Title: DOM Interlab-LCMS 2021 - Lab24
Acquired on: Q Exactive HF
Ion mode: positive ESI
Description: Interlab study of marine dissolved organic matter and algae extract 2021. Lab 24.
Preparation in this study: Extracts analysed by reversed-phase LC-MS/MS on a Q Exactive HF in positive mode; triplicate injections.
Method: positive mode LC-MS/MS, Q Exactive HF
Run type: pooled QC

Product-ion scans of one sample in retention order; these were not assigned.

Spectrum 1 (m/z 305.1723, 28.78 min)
peak,Product m/z,norm. int. %
1,158.162,5
2,193.247,7
3,253.806,5
4,293.129,6
5,305.173,100

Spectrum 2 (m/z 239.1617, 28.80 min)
peak,Product m/z,norm. int. %
1,123.877,34
2,140.006,37
3,187.794,36
4,221.802,35
5,239.162,100

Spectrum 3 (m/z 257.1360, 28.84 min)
peak,Product m/z,norm. int. %
1,53.058,3
2,53.933,2
3,61.068,3
4,142.133,3
5,157.200,3
6,166.065,3
7,226.024,3
8,257.136,100

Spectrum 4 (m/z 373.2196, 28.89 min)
peak,Product m/z,norm. int. %
1,87.924,4
2,101.097,5
3,115.838,5
4,155.111,4
5,203.782,4
6,217.143,14
7,247.995,6
8,304.175,7
9,330.352,4
10,340.015,4
11,373.220,100

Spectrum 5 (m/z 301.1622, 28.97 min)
peak,Product m/z,norm. int. %
1,165.846,6
2,169.999,8
3,219.266,20
4,301.162,100

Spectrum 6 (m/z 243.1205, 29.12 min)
peak,Product m/z,norm. int. %
1,85.007,6
2,139.027,8
3,219.884,12
4,230.806,7
5,243.121,100

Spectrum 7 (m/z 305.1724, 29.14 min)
peak,Product m/z,norm. int. %
1,116.081,4
2,151.046,5
3,215.827,21
4,305.173,100

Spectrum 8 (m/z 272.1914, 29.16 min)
peak,Product m/z,norm. int. %
1,52.068,3
2,86.085,4
3,87.102,4
4,127.966,4
5,170.015,4
6,272.192,100

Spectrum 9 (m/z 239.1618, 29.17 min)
peak,Product m/z,norm. int. %
1,87.928,29
2,170.006,36
3,194.881,28
4,239.162,100

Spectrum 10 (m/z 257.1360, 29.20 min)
peak,Product m/z,norm. int. %
1,50.995,3
2,54.934,3
3,60.936,3
4,70.104,3
5,102.084,4
6,102.930,3
7,186.020,3
8,216.243,16
9,257.136,100

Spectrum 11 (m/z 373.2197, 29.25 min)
peak,Product m/z,norm. int. %
1,51.925,4
2,90.003,4
3,137.990,4
4,140.906,4
5,217.145,16
6,290.177,4
7,304.165,8
8,304.183,5
9,347.737,4
10,373.220,100

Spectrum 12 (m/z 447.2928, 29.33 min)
peak,Product m/z,norm. int. %
1,85.032,4
2,149.023,19
3,213.773,4
4,217.193,11
5,264.202,4
6,304.173,9
7,332.167,4
8,359.858,4
9,398.356,4
10,447.292,100

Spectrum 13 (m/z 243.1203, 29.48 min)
peak,Product m/z,norm. int. %
1,56.987,5
2,64.046,5
3,141.820,6
4,243.121,100

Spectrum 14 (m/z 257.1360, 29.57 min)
peak,Product m/z,norm. int. %
1,190.089,3
2,193.064,3
3,225.260,3
4,257.136,100

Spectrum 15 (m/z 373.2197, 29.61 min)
peak,Product m/z,norm. int. %
1,59.944,3
2,65.020,3
3,81.979,4
4,181.819,4
5,304.166,12
6,373.220,100

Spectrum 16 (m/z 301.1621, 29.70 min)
peak,Product m/z,norm. int. %
1,62.005,6
2,185.015,7
3,189.062,8
4,215.166,25
5,215.179,18
6,255.156,14
7,301.162,100

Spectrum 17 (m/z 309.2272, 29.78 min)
peak,Product m/z,norm. int. %
1,59.049,100
2,87.917,29
3,137.060,38
4,138.063,49
5,184.911,36

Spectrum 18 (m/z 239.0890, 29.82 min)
peak,Product m/z,norm. int. %
1,105.039,6
2,218.233,7
3,230.204,6
4,239.090,100

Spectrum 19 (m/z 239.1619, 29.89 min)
peak,Product m/z,norm. int. %
1,91.911,33
2,99.974,39
3,110.006,34
4,219.887,60
5,239.162,100

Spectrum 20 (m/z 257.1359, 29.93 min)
peak,Product m/z,norm. int. %
1,81.891,3
2,193.938,3
3,199.123,4
4,216.055,16
5,228.274,4
6,257.136,100

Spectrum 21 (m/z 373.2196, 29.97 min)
peak,Product m/z,norm. int. %
1,57.061,3
2,57.064,4
3,58.082,4
4,77.007,4
5,167.108,4
6,199.777,4
7,304.160,4
8,304.176,9
9,313.013,4
10,347.284,4
11,373.219,100

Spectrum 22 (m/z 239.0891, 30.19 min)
peak,Product m/z,norm. int. %
1,53.032,5
2,70.981,5
3,111.014,7
4,196.988,6
5,239.090,100

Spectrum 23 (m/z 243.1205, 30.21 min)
peak,Product m/z,norm. int. %
1,89.036,5
2,152.109,5
3,243.121,100

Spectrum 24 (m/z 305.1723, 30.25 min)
peak,Product m/z,norm. int. %
1,80.939,5
2,127.003,6
3,216.006,13
4,216.018,16
5,305.173,100

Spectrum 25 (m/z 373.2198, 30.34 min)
peak,Product m/z,norm. int. %
1,60.924,4
2,174.794,4
3,304.179,9
4,373.220,100

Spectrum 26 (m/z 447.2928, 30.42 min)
peak,Product m/z,norm. int. %
1,67.016,5
2,95.018,5
3,149.023,13
4,217.194,16
5,217.206,11
6,271.111,5
7,276.928,5
8,304.172,10
9,447.293,100

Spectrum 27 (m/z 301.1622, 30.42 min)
peak,Product m/z,norm. int. %
1,51.905,5
2,80.002,6
3,135.941,6
4,301.162,100

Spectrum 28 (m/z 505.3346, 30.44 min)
peak,Product m/z,norm. int. %
1,61.992,7
2,62.992,6
3,89.937,6
4,109.142,6
5,144.969,8
6,184.819,8
7,298.758,7
8,304.176,18
9,414.871,7
10,505.335,100

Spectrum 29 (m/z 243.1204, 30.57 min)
peak,Product m/z,norm. int. %
1,76.056,4
2,77.000,5
3,78.953,5
4,83.030,5
5,243.121,100

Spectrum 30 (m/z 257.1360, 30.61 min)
peak,Product m/z,norm. int. %
1,169.995,4
2,175.996,3
3,217.125,7
4,217.138,11
5,218.156,4
6,257.136,100
